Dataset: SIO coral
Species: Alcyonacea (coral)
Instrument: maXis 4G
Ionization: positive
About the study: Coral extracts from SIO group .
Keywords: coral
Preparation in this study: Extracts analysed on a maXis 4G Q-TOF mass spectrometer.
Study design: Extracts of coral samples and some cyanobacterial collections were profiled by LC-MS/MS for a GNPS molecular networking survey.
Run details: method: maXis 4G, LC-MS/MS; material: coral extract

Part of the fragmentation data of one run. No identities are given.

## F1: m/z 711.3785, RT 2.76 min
> 30 %: 367.1833
5–30 %: 323.1591,368.1892
≤ 5 %: 324.1573,367.1293,369.1882

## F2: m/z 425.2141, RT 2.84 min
> 30 %: 193.0832,293.1347,425.2151
5–30 %: 109.0658,150.9612,161.0570,175.0697,194.0841,201.0822,221.1125,243.0984,244.1220,245.1146,259.1287,275.1252,293.2425,294.1355,360.1836,391.2110,393.1865,394.1888,407.1747

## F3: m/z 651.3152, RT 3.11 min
> 30 %: 226.0437,630.2960,631.3004
5–30 %: 116.0706,174.1108,184.0959,244.1311,245.1355,276.1594,282.1060,629.2994,632.3038,648.3089,649.3111
≤ 5 %: 124.0380,189.0764,227.0427,277.1593,281.1182,283.1093,346.1591,598.2679

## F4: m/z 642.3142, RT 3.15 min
> 30 %: 628.2970
5–30 %: 140.0698,184.0943,224.0472,244.1323,276.1589,280.1068,294.1599,299.1544,312.1328,477.2172,477.2577
≤ 5 %: 116.0699,154.0895,189.0746,216.1381,254.1257,284.1373,344.1633,453.2063,596.2407,596.2756

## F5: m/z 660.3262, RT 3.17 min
> 30 %: 642.3149,643.3173,644.3138
5–30 %: 116.0712,198.1118,224.0463,226.0453,244.1327,276.1589,280.1090,282.1058,574.3098,645.3174,660.3243
≤ 5 %: 124.0395,189.0776,199.1119,245.1342,254.1315,281.1120,294.1678,313.1773

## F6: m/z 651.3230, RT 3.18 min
> 30 %: 224.0487,244.1311,280.1092,630.3109,631.3163,632.3124
5–30 %: 124.0383,147.0784,188.1288,198.1098,216.1358,245.1343,264.1572,265.1651,281.1151,282.1089,332.1568,479.2700,562.3265,633.3200,648.3220,649.3202

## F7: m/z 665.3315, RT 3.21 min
> 30 %: 644.3140,645.3157
5–30 %: 116.0705,198.1119,226.0442,244.1322,276.1576,282.1076,643.3185,646.3157,662.3221,663.3290
≤ 5 %: 124.0384,147.0791,189.0741,224.0457,227.0487,245.1345,277.1620,283.1079,612.2844,650.2601

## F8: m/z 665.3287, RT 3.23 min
> 30 %: 644.3127,645.3152
5–30 %: 116.0709,198.1111,226.0438,244.1312,245.1365,276.1580,282.1056,643.3195,646.3140,650.2562,662.3237,663.3243
≤ 5 %: 119.0856,190.0830,224.0498,225.0506,277.1630,283.1070,346.1571,612.2861

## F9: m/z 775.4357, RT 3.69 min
> 30 %: 437.1914
5–30 %: 361.2346,362.2390,438.1951,439.2008
≤ 5 %: 612.1762

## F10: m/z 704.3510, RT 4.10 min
> 30 %: 144.1011,310.1182,686.3365,687.3421,688.3411,704.3526
5–30 %: 157.1053,173.0954,184.0961,185.0977,199.1113,266.0943,282.1212,292.1073,297.1457,306.1700,311.1221,312.1172,330.1379,483.2331,654.3163,689.3419

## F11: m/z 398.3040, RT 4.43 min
> 30 %: 160.1116,398.3041
5–30 %: 146.0969,147.1037,161.1161,202.1606,216.1462,217.1790,230.1921,244.2068,258.2231,259.2249,288.2269,302.2450,314.2464,315.2544,328.2585,340.2652,370.3136
≤ 5 %: 275.0767,356.2842,396.2243

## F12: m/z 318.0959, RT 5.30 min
> 30 %: 280.1234,282.1192
5–30 %: 110.9585,281.1265,283.1214,284.1146,316.0949,318.0946
≤ 5 %: 107.0818,119.0891,285.1201

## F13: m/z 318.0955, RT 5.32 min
> 30 %: 280.1225,282.1203
5–30 %: 281.1251,283.1220,284.1166,318.0929
≤ 5 %: 93.0701,108.9608,110.9567,125.0410,145.0571,316.1005

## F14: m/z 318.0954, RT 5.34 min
> 30 %: 280.1220,282.1189
5–30 %: 108.9593,281.1254,283.1224,284.1177,318.0938
≤ 5 %: 107.0849,316.1012

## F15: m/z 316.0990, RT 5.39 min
> 30 %: 280.1221,282.1197
5–30 %: 281.1258,316.0979
≤ 5 %: 108.9609,129.0448,283.1203

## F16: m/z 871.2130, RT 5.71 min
> 30 %: 410.1235,412.1248,446.1002,448.1000,450.0948
5–30 %: 411.1273,413.1228,446.0356,447.1060,449.1038
≤ 5 %: 364.8418,376.1431,412.0410,414.1151,442.0526,733.2480

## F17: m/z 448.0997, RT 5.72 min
> 30 %: 410.1223,412.1197,446.1011,448.1005
5–30 %: 411.1245,413.1239,446.3866
≤ 5 %: 377.2047,392.1241,410.1794

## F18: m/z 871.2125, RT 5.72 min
> 30 %: 410.1262,412.1217,446.1005,448.0986,450.0967
5–30 %: 411.1288,414.1148,447.1048,449.1035,451.0956
≤ 5 %: 413.1219

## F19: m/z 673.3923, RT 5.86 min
> 30 %: 673.3928
5–30 %: 445.2426,551.2821,560.3027,561.3129
≤ 5 %: 134.0965,201.1226,202.0830,235.1881,258.1460,302.1647,341.1519,422.2037,438.1938,463.2492,514.3032,515.3105,535.2779,559.3384,629.3853,652.4279,671.8885

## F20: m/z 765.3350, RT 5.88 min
> 30 %: 765.3346
5–30 %: 691.2984,692.2997,703.3320,704.3313
≤ 5 %: 398.0215,449.1887,450.1920,550.2149,551.2236,561.1629,575.8745,594.2057,595.2097,635.2042,673.2916,693.3000,694.2866,705.3326,706.3240,747.3267,761.3646

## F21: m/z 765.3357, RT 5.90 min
> 30 %: 765.3356
5–30 %: 691.2988,703.3342
≤ 5 %: 449.1869,450.1956,451.1991,504.2281,550.2217,551.2233,552.2220,594.2063,595.2090,597.2071,673.2869,692.3014,693.2949,694.2983,704.3381,705.3344,706.3387,747.3249,748.3277

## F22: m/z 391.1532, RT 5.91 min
> 30 %: 391.1523
5–30 %: 212.0180,220.0123,221.1645,223.1711,254.0508,295.0813,296.0912,297.0868,305.1021,336.9911,341.0943,351.1552,360.1628,382.1474
≤ 5 %: 205.0217,211.0134,213.0167,230.0419,263.0413,328.0832,336.1143

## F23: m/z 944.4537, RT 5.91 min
> 30 %: 675.3050,725.3460,944.4539
5–30 %: 154.1197,174.1083,220.1190,239.0384,359.1601,377.1693,422.1908,503.1933,523.1422,555.1684,557.1854,593.2284,651.2971,676.3126,693.3302,707.3289,708.3322,726.3497,727.3331

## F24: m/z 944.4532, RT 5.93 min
> 30 %: 675.3041,707.3339,725.3416,944.4521
5–30 %: 277.0830,359.1566,377.1706,409.1921,553.2320,555.1774,557.1766,593.2260,594.2253,625.2491,629.3203,657.2916,676.3069,677.3024,693.3203,708.3378,726.3427,727.3505

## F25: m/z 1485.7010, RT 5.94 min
> 30 %: 743.3522,744.3568
5–30 %: 745.3510,746.3527
≤ 5 %: 726.3412

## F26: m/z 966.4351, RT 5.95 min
> 30 %: 747.3261,748.3228,966.4371
5–30 %: 432.2007,463.1671,517.1067,548.1540,576.1951,647.2382,673.2917,686.2162,729.3079,747.1463,747.2312,749.3273,750.3498,751.3331

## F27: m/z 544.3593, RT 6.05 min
> 30 %: 544.3577
5–30 %: 138.0526,201.9940,276.1189,290.1379,391.1544,415.9351,417.9283,514.3546,515.3450
≤ 5 %: 203.9976,220.0966,249.1089,349.1683,403.2594,419.9235,497.3338,513.3389,526.3447

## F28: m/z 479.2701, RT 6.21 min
> 30 %: 479.2715
5–30 %: 105.0715,111.0436,112.0477,138.9740,194.9981,196.0005,251.0300,309.1630,321.1871,446.0859
≤ 5 %: 136.9923,283.1994

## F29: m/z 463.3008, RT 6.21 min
> 30 %: 463.3014
5–30 %: 105.0715,111.0447,127.0308,163.0104,171.0606,192.9992,194.9892,231.1003,236.0640,237.0690,256.0623,297.0571,337.1568,373.0418,377.1907,421.1042,428.0486,430.0434,432.0777,460.3999,461.4078

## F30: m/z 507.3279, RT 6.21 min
> 30 %: 507.3270
5–30 %: 155.0668,201.0972,243.1167,331.2448,381.1897,421.1614,421.2180,468.2319,498.4785

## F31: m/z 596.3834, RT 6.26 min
> 30 %: 596.3823
5–30 %: 127.0354,177.0455,200.0976,242.2856,243.1062,261.1350,510.2469,540.1460

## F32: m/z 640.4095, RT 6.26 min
> 30 %: 331.2229,640.4065
5–30 %: 160.1652,280.1902,361.1972,375.2556,516.3740,568.2112,637.3961

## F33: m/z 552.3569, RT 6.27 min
> 30 %: 552.3543
5–30 %: 141.0558,170.0932,171.0617,188.0635,199.0978,243.1202,271.1474,287.1441,297.2220,402.1604,425.2090,465.2461,466.2357,476.0350,507.6187

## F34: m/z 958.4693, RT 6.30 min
> 30 %: 958.4725
5–30 %: 299.1441,359.1557,377.1749,409.2006,521.1635,553.2329,555.1729,593.2266,594.2192,595.2215,625.2582,657.3231,675.3051,676.3160,679.3582,707.3307,708.3348,709.3253,725.3465,726.3509,727.3432

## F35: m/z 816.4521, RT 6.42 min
> 30 %: 816.4509
5–30 %: 238.1037,250.1412,584.3340,585.3345
≤ 5 %: 220.0911,260.1262,297.2197,359.2225,446.0930,452.2257,482.0536,524.2418,609.3035,678.3506,689.3538,694.3314,695.3505,720.3923,745.4170,746.3538,746.4119

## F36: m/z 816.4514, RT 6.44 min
> 30 %: 816.4512
5–30 %: 584.3291,745.4161
≤ 5 %: 232.0096,260.1229,438.1937,452.2115,453.2231,478.0500,487.2812,585.3310,586.3358,609.2922,610.2973,623.3194,678.3433,691.3494,694.3398,727.4080,728.3973,746.4138,796.4730

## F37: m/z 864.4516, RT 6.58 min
> 30 %: 864.4489
5–30 %: 116.0712,359.1392,361.1931,377.0495,385.2101,498.2951,593.2767,617.3861,742.3433,743.3414,862.4149,862.4760

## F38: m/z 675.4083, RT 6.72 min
> 30 %: 675.4075
5–30 %: 438.1900,447.2617,551.2879,562.3231,563.3286
≤ 5 %: 134.0932,135.0989,229.1543,236.1946,286.1717,299.1329,304.1876,404.2716,412.2200,448.2608,449.2717,465.2725,535.2860,552.2880,561.3400,655.4401

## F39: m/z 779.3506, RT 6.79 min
> 30 %: 779.3521
5–30 %: 691.3090
≤ 5 %: 227.1276,264.1429,376.2565,548.2169,677.2889,693.3029,694.3073,761.3371,761.4363

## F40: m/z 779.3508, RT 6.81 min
> 30 %: 779.3527
5–30 %: 677.2768,691.3029
≤ 5 %: 281.1236,382.2375,515.3201,549.1967,595.2155,692.2999,693.3031,761.3461,762.3490,763.3566

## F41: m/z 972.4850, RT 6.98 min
> 30 %: 972.4835
5–30 %: 120.0670,220.1156,359.1585,360.1604,377.1705,391.1838,409.1974,583.2090,621.2555,653.2841,703.3349,704.3406,705.3479,707.3829,721.3474,735.3654,736.3650,753.3694,754.3714,755.3701,955.4813

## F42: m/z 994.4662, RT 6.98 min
> 30 %: 775.3563,776.3574,994.4684
5–30 %: 777.3547,778.3515
≤ 5 %: 163.1528,605.1931,673.2976,674.2846,675.2709,676.2744,677.2632,757.3308,775.2191,779.3580,780.3619,976.4462

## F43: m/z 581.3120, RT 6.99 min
> 30 %: 581.3120
5–30 %: 407.2177,421.2411,422.2482,435.2523,452.2139,465.2329,493.2579,494.2605,495.2704,509.2707,549.2131,553.2883,554.2386,554.2789,566.3229
≤ 5 %: 423.0126,476.2521,507.2714

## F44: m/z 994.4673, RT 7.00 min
> 30 %: 775.3576,776.3596,994.4663
5–30 %: 673.2869,675.2670,777.3555,778.3555
≤ 5 %: 677.2567,892.3958

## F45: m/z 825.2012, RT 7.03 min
> 30 %: 387.1205,389.1172,423.0961,425.0954
5–30 %: 145.0603,388.1235,390.1187,391.1171,403.1168,405.1115,424.1002,426.0934,427.0930,823.2007
≤ 5 %: 185.0976,250.1380,422.9045,428.0906,429.0946,472.1425,654.4684,825.1895

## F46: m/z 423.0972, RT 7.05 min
> 30 %: 387.1201,389.1181
5–30 %: 388.1238,390.1203,423.0977
≤ 5 %: 391.1116

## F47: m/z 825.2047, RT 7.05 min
> 30 %: 387.1191,389.1178,423.0985,425.0925
5–30 %: 145.0628,388.1245,390.1252,391.1111,403.1177,405.1133,424.0993,425.2395,427.0935
≤ 5 %: 389.2675,390.0982,402.1300,428.0898

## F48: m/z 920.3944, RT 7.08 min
> 30 %: 420.1894,565.9609,677.9738,789.9917,920.3959

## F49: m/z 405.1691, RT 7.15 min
> 30 %: 145.0600,405.1677
5–30 %: 122.9632,153.0431,154.1202,257.0096,267.0815,283.0863,302.0699,303.0748,303.1799,304.0794,311.0802,312.0786,315.0813,316.1108,317.0923,331.1240,370.1260,396.6668,398.1486,403.1121

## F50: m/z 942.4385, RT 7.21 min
> 30 %: 942.4405
5–30 %: 272.1324,307.0359,392.1907,422.1920,446.1770,492.2203,507.1649,509.2038,541.2348,544.2155,563.2130,627.2894,645.2889,663.2842,673.2854,677.3189,678.3361,695.3273,864.3947,880.4455,914.4493

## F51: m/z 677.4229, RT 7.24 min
> 30 %: 677.4210
5–30 %: 238.2117,239.2127,258.1548,283.2184,299.1194,319.2451,321.1658,422.2032,438.2010,439.2083,449.2732,450.2787,451.2848,467.2880,518.3364,540.3403,552.2817,564.2845,564.3430,565.3365

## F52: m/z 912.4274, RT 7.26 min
> 30 %: 912.4271
5–30 %: 199.1683,345.1450,363.1525,371.1441,391.1701,395.1762,539.2202,540.2165,599.2870,617.2982,649.3210,675.2912,677.3220,693.3146,794.3155,844.3815,862.3936,863.3959,866.4371,894.4101,895.4288

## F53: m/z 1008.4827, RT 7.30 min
> 30 %: 775.3586,776.3596,1008.4831
5–30 %: 673.3021,675.2609,777.3595,778.3510
≤ 5 %: 605.1166,605.1893,674.2900,674.3279,676.2520,678.2764,743.3373,776.1765,779.3647,906.3948,906.4388,990.4680,1001.8554

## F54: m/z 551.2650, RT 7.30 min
> 30 %: 551.2626
5–30 %: 332.1759,395.2256,423.2585,435.2194,446.2034,449.2024,449.2345,452.2270,460.2208,461.2455,462.2361,464.2124,477.2902,495.2265,518.9929,523.2652,533.2532,534.2554,537.2388,549.2498,549.3156

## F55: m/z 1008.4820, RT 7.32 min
> 30 %: 775.3552,776.3628,1008.4828
5–30 %: 673.2883,675.2675,676.2734,775.2559,777.3517,790.3857
≤ 5 %: 445.1948,605.1887,674.2831,677.2597,745.3550,776.2565,777.2492,779.3562,907.4506

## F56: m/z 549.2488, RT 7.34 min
> 30 %: 521.2509,522.2557,549.2498
5–30 %: 95.0847,138.9821,419.1880,420.2302,421.2261,422.2101,433.1857,434.1968,450.2311,460.2155,461.1976,461.2520,462.2294,476.2299,492.2203,493.2589,494.2592,506.2345,523.2603

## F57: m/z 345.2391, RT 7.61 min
> 30 %: 345.2380
5–30 %: 105.0705,117.0626,151.0975,235.1749,255.2070
≤ 5 %: 161.1007

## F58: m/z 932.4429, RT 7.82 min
> 30 %: 928.4449,929.4460
5–30 %: 796.3246,878.4070,910.4326,927.4457,930.4444
≤ 5 %: 555.2329,709.3311,758.2759,879.4103,911.4334

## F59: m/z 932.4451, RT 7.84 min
> 30 %: 928.4441,929.4440
5–30 %: 927.4456,930.4432
≤ 5 %: 377.1714,796.3295,878.4078,910.4305

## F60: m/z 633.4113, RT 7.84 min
> 30 %: 477.2285,491.2068,536.2403,633.4155
5–30 %: 121.0639,157.9800,395.1533,447.2507,482.7027,490.1958,492.2521,501.2040,502.2358,511.3427,519.2327,521.2186,521.2819,563.2313,564.2357,631.2517,631.3710,631.4146

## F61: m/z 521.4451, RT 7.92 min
> 30 %: 366.3134,521.4439
5–30 %: 147.1044,160.1136,243.0207,315.2375,367.3175,368.3237,399.3422,411.1901
≤ 5 %: 148.1096,161.1190,331.2240,367.2875

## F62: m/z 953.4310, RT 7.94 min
> 30 %: 949.4302,950.4265
5–30 %: 749.3221,932.4252,948.4274,951.4286
≤ 5 %: 887.4307,888.4323,917.4036,931.4172,953.4315

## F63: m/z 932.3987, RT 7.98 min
> 30 %: 928.4443,929.4435
5–30 %: 172.0293,174.0175,279.0808,289.0796,359.1597,361.1599,379.1734,411.1914,478.1830,523.2106,555.2325,652.3160,665.3378,795.3328,878.4037,879.4077,911.4380,927.4468,930.4419,932.3853
